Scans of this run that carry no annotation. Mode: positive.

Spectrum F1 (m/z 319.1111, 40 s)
| m/z | rel. int. |
|---|---|
| 129.101 | 2 |
| 239.129 | 1 |
| 255.148 | 1 |
| 261.065 | 2 |
| 271.119 | 31 |
| 272.124 | 5 |
| 273.126 | 1 |
| 319.111 | 100 |

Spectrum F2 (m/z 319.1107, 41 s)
| m/z | rel. int. |
|---|---|
| 261.067 | 3 |
| 271.119 | 34 |
| 272.122 | 8 |
| 319.111 | 100 |

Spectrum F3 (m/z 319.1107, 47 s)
| m/z | rel. int. |
|---|---|
| 229.106 | 1 |
| 238.123 | 1 |
| 239.133 | 2 |
| 256.134 | 2 |
| 261.068 | 1 |
| 271.120 | 43 |
| 272.124 | 8 |
| 273.127 | 1 |
| 319.111 | 100 |

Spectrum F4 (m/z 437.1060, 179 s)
| m/z | rel. int. |
|---|---|
| 108.045 | 22 |
| 122.074 | 6 |
| 124.087 | 35 |
| 125.086 | 6 |
| 156.011 | 29 |
| 157.015 | 5 |
| 180.042 | 7 |
| 186.032 | 35 |
| 198.055 | 5 |
| 204.042 | 58 |
| 213.114 | 8 |
| 213.985 | 7 |
| 214.117 | 5 |
| 215.126 | 8 |
| 250.004 | 6 |
| 279.091 | 89 |
| 280.092 | 22 |
| 281.085 | 4 |
| 285.064 | 4 |
| 298.063 | 17 |
| 299.064 | 4 |
| 307.067 | 5 |
| 317.038 | 48 |
| 318.038 | 14 |
| 335.049 | 100 |
| 336.050 | 19 |
| 339.035 | 5 |
| 353.058 | 65 |
| 354.064 | 12 |
| 371.069 | 87 |
| 372.067 | 12 |
| 373.064 | 10 |
| 374.138 | 5 |
| 392.147 | 5 |

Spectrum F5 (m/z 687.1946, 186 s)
| m/z | rel. int. |
|---|---|
| 185.042 | 20 |
| 247.057 | 19 |
| 279.090 | 12 |
| 280.091 | 2 |
| 301.072 | 63 |
| 302.077 | 9 |
| 303.067 | 3 |
| 323.052 | 3 |
| 335.046 | 6 |
| 353.055 | 2 |
| 354.063 | 2 |
| 371.073 | 3 |
| 409.110 | 100 |
| 410.113 | 26 |
| 411.116 | 4 |
| 411.196 | 5 |
| 559.116 | 3 |
| 595.122 | 2 |
| 613.131 | 6 |

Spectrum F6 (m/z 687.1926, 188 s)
| m/z | rel. int. |
|---|---|
| 185.041 | 19 |
| 247.060 | 10 |
| 279.090 | 10 |
| 301.072 | 56 |
| 302.077 | 9 |
| 317.032 | 5 |
| 323.060 | 10 |
| 335.045 | 4 |
| 353.057 | 9 |
| 371.068 | 13 |
| 408.124 | 4 |
| 409.109 | 100 |
| 409.183 | 61 |
| 410.113 | 9 |
| 410.188 | 15 |
| 411.161 | 33 |
| 412.164 | 5 |
| 425.080 | 6 |
| 595.126 | 4 |
| 613.129 | 14 |

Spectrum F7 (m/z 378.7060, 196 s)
| m/z | rel. int. |
|---|---|
| 84.080 | 6 |
| 110.071 | 47 |
| 120.079 | 10 |
| 129.103 | 38 |
| 136.092 | 5 |
| 139.087 | 10 |
| 166.059 | 19 |
| 172.088 | 17 |
| 178.134 | 8 |
| 198.067 | 7 |
| 216.079 | 8 |
| 223.153 | 9 |
| 226.119 | 8 |
| 234.127 | 15 |
| 243.085 | 100 |
| 244.089 | 12 |
| 251.146 | 8 |
| 263.139 | 26 |
| 270.182 | 5 |
| 339.195 | 6 |
| 359.147 | 5 |
| 377.145 | 21 |

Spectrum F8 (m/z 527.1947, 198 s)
| m/z | rel. int. |
|---|---|
| 129.101 | 11 |
| 249.109 | 33 |
| 250.112 | 7 |
| 301.073 | 100 |
| 302.077 | 17 |
| 303.073 | 5 |
| 323.056 | 6 |

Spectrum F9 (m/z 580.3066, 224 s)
| m/z | rel. int. |
|---|---|
| 70.066 | 3 |
| 129.098 | 4 |
| 136.076 | 7 |
| 169.096 | 3 |
| 182.080 | 5 |
| 183.148 | 4 |
| 187.145 | 10 |
| 209.095 | 3 |
| 226.027 | 5 |
| 226.144 | 5 |
| 235.118 | 3 |
| 237.132 | 5 |
| 285.133 | 3 |
| 287.054 | 3 |
| 301.073 | 100 |
| 302.075 | 11 |
| 303.071 | 7 |
| 305.138 | 4 |
| 343.084 | 3 |
| 454.272 | 3 |
| 495.253 | 3 |
| 565.284 | 4 |
| 574.788 | 3 |

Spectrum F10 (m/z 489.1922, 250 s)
| m/z | rel. int. |
|---|---|
| 301.137 | 1 |
| 302.152 | 3 |
| 303.160 | 11 |
| 304.164 | 4 |
| 318.146 | 1 |
| 333.130 | 2 |
| 334.137 | 1 |
| 335.148 | 42 |
| 336.152 | 11 |
| 337.157 | 1 |
| 425.233 | 11 |
| 426.232 | 4 |
| 427.243 | 1 |
| 489.192 | 100 |

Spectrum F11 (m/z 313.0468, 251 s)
| m/z | rel. int. |
|---|---|
| 90.032 | 7 |
| 95.059 | 5 |
| 96.066 | 2 |
| 102.009 | 7 |
| 107.058 | 3 |
| 112.976 | 4 |
| 122.069 | 12 |
| 123.076 | 13 |
| 124.084 | 97 |
| 125.070 | 3 |
| 125.087 | 6 |
| 126.008 | 15 |
| 127.015 | 9 |
| 128.005 | 4 |
| 129.012 | 3 |
| 130.002 | 3 |
| 142.002 | 100 |
| 143.006 | 6 |
| 144.000 | 28 |
| 186.029 | 58 |
| 187.032 | 4 |
| 189.969 | 35 |
| 190.971 | 3 |
| 191.966 | 11 |
| 204.040 | 66 |
| 205.042 | 5 |
| 206.037 | 2 |
| 211.094 | 29 |
| 212.099 | 5 |
| 213.108 | 2 |
| 247.070 | 4 |
| 313.047 | 24 |

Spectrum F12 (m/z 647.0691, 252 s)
| m/z | rel. int. |
|---|---|
| 313.046 | 5 |
| 335.028 | 100 |
| 336.031 | 14 |
| 337.026 | 29 |
| 338.028 | 3 |

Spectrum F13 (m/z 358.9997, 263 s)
| m/z | rel. int. |
|---|---|
| 95.060 | 9 |
| 122.071 | 16 |
| 123.080 | 10 |
| 124.086 | 100 |
| 125.085 | 8 |
| 144.078 | 6 |
| 145.960 | 10 |
| 147.956 | 11 |
| 158.925 | 8 |
| 169.961 | 12 |
| 170.961 | 7 |
| 171.958 | 19 |
| 172.075 | 24 |
| 172.964 | 11 |
| 174.091 | 6 |
| 175.952 | 5 |
| 185.953 | 63 |
| 186.033 | 62 |
| 187.034 | 5 |
| 187.954 | 58 |
| 188.070 | 10 |
| 204.043 | 91 |
| 205.045 | 9 |
| 206.038 | 10 |
| 211.097 | 6 |
| 212.107 | 25 |
| 213.106 | 12 |
| 233.920 | 16 |
| 235.919 | 30 |
| 236.036 | 5 |
| 293.138 | 6 |
| 357.000 | 21 |
| 358.999 | 24 |

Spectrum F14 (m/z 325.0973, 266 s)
| m/z | rel. int. |
|---|---|
| 95.059 | 19 |
| 96.067 | 28 |
| 107.061 | 6 |
| 122.071 | 8 |
| 123.079 | 100 |
| 124.085 | 46 |
| 132.055 | 6 |
| 134.071 | 21 |
| 145.050 | 6 |
| 159.066 | 14 |
| 186.034 | 13 |
| 204.042 | 19 |
| 214.121 | 4 |
| 232.074 | 7 |
| 235.097 | 8 |
| 238.107 | 25 |
| 239.117 | 6 |
| 240.082 | 7 |
| 240.122 | 6 |
| 259.127 | 5 |
| 263.107 | 8 |
| 266.079 | 12 |
| 275.101 | 9 |
| 276.108 | 5 |
| 277.118 | 53 |
| 278.121 | 13 |
| 279.101 | 5 |
| 279.135 | 10 |
| 291.095 | 9 |
| 292.107 | 7 |
| 293.114 | 33 |
| 304.086 | 6 |
| 307.091 | 6 |
| 308.101 | 43 |
| 309.104 | 8 |
| 325.098 | 6 |

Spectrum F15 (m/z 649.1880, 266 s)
| m/z | rel. int. |
|---|---|
| 124.086 | 15 |
| 204.043 | 8 |
| 238.109 | 8 |
| 291.097 | 14 |
| 301.071 | 10 |
| 339.065 | 28 |
| 340.067 | 10 |
| 355.056 | 5 |
| 357.157 | 16 |
| 358.164 | 5 |
| 397.180 | 5 |
| 398.184 | 74 |
| 399.186 | 24 |
| 414.174 | 5 |
| 444.134 | 6 |
| 462.148 | 33 |
| 463.142 | 7 |
| 478.139 | 100 |
| 479.144 | 26 |
| 480.142 | 10 |
| 526.105 | 50 |
| 527.112 | 25 |
| 528.102 | 9 |
| 649.183 | 34 |

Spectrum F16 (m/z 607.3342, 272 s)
| m/z | rel. int. |
|---|---|
| 70.065 | 9 |
| 86.098 | 6 |
| 136.073 | 12 |
| 155.081 | 13 |
| 183.148 | 10 |
| 185.164 | 11 |
| 213.088 | 21 |
| 213.161 | 14 |
| 217.132 | 9 |
| 230.114 | 100 |
| 231.116 | 9 |
| 233.129 | 6 |
| 240.168 | 8 |
| 245.129 | 10 |
| 252.135 | 6 |
| 261.121 | 10 |
| 301.070 | 6 |
| 315.086 | 7 |
| 337.224 | 28 |
| 365.223 | 17 |
| 376.217 | 5 |
| 399.205 | 5 |

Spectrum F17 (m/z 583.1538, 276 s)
| m/z | rel. int. |
|---|---|
| 108.045 | 6 |
| 123.080 | 5 |
| 124.086 | 38 |
| 146.036 | 2 |
| 156.012 | 7 |
| 165.995 | 3 |
| 174.022 | 5 |
| 181.991 | 7 |
| 186.032 | 9 |
| 204.044 | 13 |
| 211.095 | 12 |
| 213.113 | 9 |
| 214.121 | 9 |
| 239.093 | 56 |
| 240.096 | 9 |
| 241.106 | 10 |
| 278.079 | 5 |
| 279.087 | 2 |
| 301.073 | 3 |
| 305.070 | 100 |
| 306.074 | 16 |
| 307.068 | 5 |
| 332.151 | 41 |
| 333.151 | 9 |
| 363.128 | 5 |
| 364.142 | 7 |
| 396.110 | 25 |
| 397.114 | 7 |
| 398.128 | 9 |
| 399.133 | 3 |
| 412.108 | 58 |
| 413.110 | 16 |
| 414.107 | 4 |
| 460.075 | 24 |
| 461.077 | 6 |
| 583.153 | 55 |

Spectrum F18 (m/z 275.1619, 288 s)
| m/z | rel. int. |
|---|---|
| 108.045 | 4 |
| 119.047 | 15 |
| 120.058 | 2 |
| 123.042 | 3 |
| 124.087 | 12 |
| 147.043 | 33 |
| 153.017 | 100 |
| 153.082 | 2 |
| 154.019 | 11 |
| 156.013 | 3 |
| 186.031 | 3 |
| 189.054 | 4 |
| 204.043 | 4 |
| 273.073 | 13 |

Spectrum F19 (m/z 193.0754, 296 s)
| m/z | rel. int. |
|---|---|
| 80.050 | 3 |
| 82.065 | 4 |
| 83.060 | 5 |
| 92.047 | 3 |
| 95.060 | 80 |
| 96.068 | 93 |
| 97.069 | 4 |
| 105.044 | 3 |
| 106.052 | 5 |
| 107.059 | 8 |
| 108.053 | 3 |
| 117.046 | 2 |
| 118.052 | 3 |
| 123.078 | 100 |
| 124.081 | 7 |
| 125.071 | 4 |
| 130.066 | 3 |
| 131.061 | 3 |
| 133.063 | 2 |
| 134.071 | 3 |
| 135.061 | 3 |
| 140.055 | 6 |
| 143.060 | 2 |
| 148.085 | 6 |
| 154.065 | 2 |
| 155.060 | 3 |
| 156.068 | 7 |
| 157.077 | 10 |
| 158.075 | 7 |
| 171.090 | 6 |
| 172.083 | 3 |
| 181.079 | 3 |
| 182.074 | 5 |
| 183.080 | 17 |
| 184.085 | 17 |
| 186.103 | 3 |

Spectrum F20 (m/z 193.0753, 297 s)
| m/z | rel. int. |
|---|---|
| 80.049 | 2 |
| 82.065 | 7 |
| 83.060 | 7 |
| 92.048 | 3 |
| 95.060 | 86 |
| 96.068 | 95 |
| 97.070 | 5 |
| 105.045 | 3 |
| 106.052 | 7 |
| 107.056 | 2 |
| 108.055 | 3 |
| 123.079 | 100 |
| 124.083 | 7 |
| 125.072 | 3 |
| 130.064 | 4 |
| 131.059 | 2 |
| 134.071 | 4 |
| 140.054 | 6 |
| 143.056 | 2 |
| 148.086 | 3 |
| 154.065 | 2 |
| 155.060 | 3 |
| 156.067 | 10 |
| 157.076 | 9 |
| 158.071 | 9 |
| 170.075 | 3 |
| 171.087 | 5 |
| 172.088 | 4 |
| 181.075 | 8 |
| 182.073 | 5 |
| 183.078 | 15 |
| 184.085 | 20 |
| 186.102 | 2 |

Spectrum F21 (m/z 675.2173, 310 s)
| m/z | rel. int. |
|---|---|
| 397.133 | 100 |
| 398.136 | 25 |
| 399.133 | 6 |
| 488.176 | 3 |
| 489.184 | 12 |
| 490.189 | 6 |
| 520.165 | 7 |
| 552.138 | 3 |
| 675.215 | 3 |

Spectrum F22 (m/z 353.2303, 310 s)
| m/z | rel. int. |
|---|---|
| 105.068 | 5 |
| 147.042 | 6 |
| 351.215 | 56 |
| 353.230 | 100 |

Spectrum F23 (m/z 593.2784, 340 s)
| m/z | rel. int. |
|---|---|
| 175.146 | 4 |
| 184.070 | 4 |
| 186.090 | 8 |
| 187.099 | 5 |
| 217.072 | 5 |
| 218.080 | 13 |
| 268.065 | 4 |
| 273.191 | 6 |
| 301.071 | 12 |
| 357.101 | 5 |
| 371.118 | 32 |
| 372.122 | 12 |
| 373.132 | 7 |
| 406.241 | 5 |
| 442.203 | 5 |
| 547.273 | 11 |
| 593.278 | 100 |

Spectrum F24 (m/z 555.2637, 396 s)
| m/z | rel. int. |
|---|---|
| 124.088 | 6 |
| 137.054 | 5 |
| 176.143 | 13 |
| 204.044 | 4 |
| 211.102 | 6 |
| 229.111 | 6 |
| 240.106 | 9 |
| 247.124 | 16 |
| 265.132 | 8 |
| 284.067 | 9 |
| 361.170 | 17 |
| 538.098 | 5 |
| 553.113 | 100 |
| 553.343 | 4 |
| 555.267 | 11 |

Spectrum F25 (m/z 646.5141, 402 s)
| m/z | rel. int. |
|---|---|
| 95.085 | 2 |
| 99.080 | 3 |
| 109.101 | 3 |
| 121.101 | 2 |
| 123.116 | 3 |
| 125.132 | 5 |
| 135.116 | 13 |
| 137.131 | 3 |
| 143.142 | 7 |
| 149.132 | 20 |
| 151.148 | 4 |
| 163.148 | 7 |
| 177.163 | 6 |
| 181.122 | 14 |
| 189.163 | 2 |
| 191.179 | 3 |
| 195.138 | 5 |
| 195.173 | 3 |
| 259.242 | 14 |
| 260.244 | 4 |
| 277.253 | 100 |
| 278.256 | 21 |
| 279.259 | 3 |
| 287.237 | 15 |
| 288.240 | 3 |
| 305.248 | 48 |
| 306.251 | 9 |
| 323.258 | 55 |
| 324.261 | 12 |

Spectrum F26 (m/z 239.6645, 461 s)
| m/z | rel. int. |
|---|---|
| 106.065 | 7 |
| 123.058 | 6 |
| 129.057 | 17 |
| 135.057 | 11 |
| 136.064 | 6 |
| 137.046 | 9 |
| 137.073 | 12 |
| 143.072 | 37 |
| 151.088 | 21 |
| 157.088 | 10 |
| 165.105 | 13 |
| 167.073 | 28 |
| 168.078 | 10 |
| 174.080 | 22 |
| 175.085 | 11 |
| 181.087 | 25 |
| 182.089 | 21 |
| 188.093 | 8 |
| 189.097 | 29 |
| 190.103 | 13 |
| 196.103 | 41 |
| 198.091 | 6 |
| 203.113 | 19 |
| 204.119 | 98 |
| 218.135 | 100 |
| 230.095 | 10 |

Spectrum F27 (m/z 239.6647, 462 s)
| m/z | rel. int. |
|---|---|
| 106.065 | 7 |
| 118.065 | 6 |
| 123.058 | 7 |
| 129.057 | 13 |
| 135.058 | 10 |
| 136.065 | 7 |
| 137.046 | 12 |
| 137.071 | 11 |
| 143.073 | 38 |
| 151.088 | 23 |
| 157.088 | 12 |
| 165.104 | 14 |
| 167.073 | 27 |
| 168.079 | 8 |
| 173.073 | 12 |
| 174.080 | 24 |
| 175.084 | 13 |
| 181.088 | 29 |
| 182.090 | 33 |
| 188.094 | 6 |
| 189.098 | 30 |
| 190.103 | 11 |
| 196.105 | 37 |
| 203.113 | 21 |
| 204.119 | 100 |
| 218.135 | 93 |
| 230.097 | 11 |

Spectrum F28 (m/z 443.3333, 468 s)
| m/z | rel. int. |
|---|---|
| 81.070 | 2 |
| 91.054 | 2 |
| 95.085 | 3 |
| 107.085 | 2 |
| 119.047 | 7 |
| 123.044 | 12 |
| 136.075 | 100 |
| 137.079 | 7 |
| 147.046 | 6 |
| 148.048 | 3 |
| 165.054 | 62 |
| 166.056 | 4 |
| 182.081 | 39 |
| 183.085 | 3 |
| 340.318 | 3 |
| 443.335 | 30 |

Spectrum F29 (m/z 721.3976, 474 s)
| m/z | rel. int. |
|---|---|
| 149.134 | 6 |
| 157.065 | 5 |
| 173.061 | 4 |
| 184.073 | 34 |
| 187.074 | 16 |
| 195.065 | 6 |
| 213.050 | 4 |
| 231.031 | 4 |
| 231.065 | 100 |
| 232.069 | 13 |
| 277.254 | 6 |
| 278.258 | 5 |
| 381.136 | 7 |
| 382.138 | 4 |
| 399.144 | 17 |
| 400.154 | 4 |
| 719.442 | 4 |

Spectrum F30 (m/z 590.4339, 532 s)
| m/z | rel. int. |
|---|---|
| 87.045 | 7 |
| 115.074 | 5 |
| 587.414 | 40 |
| 587.552 | 100 |
| 588.415 | 14 |
| 588.549 | 60 |

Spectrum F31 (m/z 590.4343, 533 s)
| m/z | rel. int. |
|---|---|
| 87.043 | 5 |
| 99.079 | 5 |
| 117.091 | 5 |
| 587.417 | 45 |
| 587.552 | 100 |
| 588.418 | 15 |
| 588.554 | 50 |

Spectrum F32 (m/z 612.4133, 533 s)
| m/z | rel. int. |
|---|---|
| 612.415 | 100 |

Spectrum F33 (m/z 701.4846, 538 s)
| m/z | rel. int. |
|---|---|
| 184.073 | 5 |
| 309.283 | 1 |
| 701.484 | 100 |

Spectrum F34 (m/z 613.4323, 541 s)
| m/z | rel. int. |
|---|---|
| 612.414 | 4 |
| 613.432 | 100 |

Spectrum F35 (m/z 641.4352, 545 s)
| m/z | rel. int. |
|---|---|
| 447.289 | 5 |
| 641.437 | 100 |

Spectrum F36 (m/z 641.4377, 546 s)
| m/z | rel. int. |
|---|---|
| 447.299 | 4 |
| 641.438 | 100 |

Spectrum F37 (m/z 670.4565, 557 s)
| m/z | rel. int. |
|---|---|
| 670.458 | 100 |

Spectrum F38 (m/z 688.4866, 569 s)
| m/z | rel. int. |
|---|---|
| 389.251 | 14 |
| 447.293 | 7 |
| 505.335 | 10 |
| 563.375 | 9 |
| 621.437 | 5 |
| 686.454 | 100 |
| 686.955 | 69 |

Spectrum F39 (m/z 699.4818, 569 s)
| m/z | rel. int. |
|---|---|
| 109.103 | 5 |
| 184.072 | 16 |
| 337.280 | 7 |
| 699.480 | 100 |

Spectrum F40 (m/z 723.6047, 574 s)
| m/z | rel. int. |
|---|---|
| 184.074 | 2 |
| 723.604 | 100 |

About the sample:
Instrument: maXis
Run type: blank
Method: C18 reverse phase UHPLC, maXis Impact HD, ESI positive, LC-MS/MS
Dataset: GFOP - Food - Italy - Italy plate1
